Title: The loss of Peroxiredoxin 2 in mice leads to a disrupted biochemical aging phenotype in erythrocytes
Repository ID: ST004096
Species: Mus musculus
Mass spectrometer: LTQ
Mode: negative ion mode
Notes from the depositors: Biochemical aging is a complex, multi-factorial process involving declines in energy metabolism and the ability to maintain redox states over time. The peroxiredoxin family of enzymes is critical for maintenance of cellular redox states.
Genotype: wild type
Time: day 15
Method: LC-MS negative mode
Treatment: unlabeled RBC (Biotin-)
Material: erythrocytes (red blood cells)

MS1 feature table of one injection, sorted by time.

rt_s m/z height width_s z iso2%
357 823.3 5.7e3 14 - -
357 421.4 5.0e3 15 - -
357 400.1 4.6e3 5 - -
357 724.1 4.5e3 10 - -
357 812.4 4.4e3 7 - -
357 394.6 3.8e3 4 - -
357 931.0 3.7e3 2 - -
357 202.4 3.6e3 9 - -
357 745.7 3.6e3 4 - -
357 306.4 3.3e3 3 - -
357 479.4 2.7e3 3 - -
357 370.6 2.7e3 4 - -
357 361.4 2.5e3 4 - -
357 838.4 1.1e4 14 - -
357 337.4 1.1e4 3 - -
357 476.6 7.1e3 6 - -
357 168.2 6.8e3 26 - -
357 793.6 5.9e3 4 - -
357 617.6 4.3e3 2 - -
357 382.6 4.0e3 6 - -
357 850.3 2.9e3 8 - -
357 698.7 2.7e3 4 - -
358 460.5 6.1e3 10 - -
358 611.0 5.7e3 5 - -
358 868.1 5.5e3 20 - -
358 616.5 4.4e3 3 - -
358 470.8 4.1e3 2 - -
358 681.8 3.7e3 10 - -
358 224.2 3.3e3 8 - -
358 140.2 3.0e3 19 - -
358 240.2 2.6e3 8 - -
358 700.9 2.4e3 3 - -
358 638.4 8.4e3 10 - -
358 709.5 6.1e3 6 - -
358 689.9 5.7e3 5 - -
358 596.3 5.7e3 4 - -
358 366.8 5.6e3 2 - -
358 763.9 5.2e3 5 - -
358 371.3 3.2e3 6 - -
358 669.7 3.2e3 2 - -
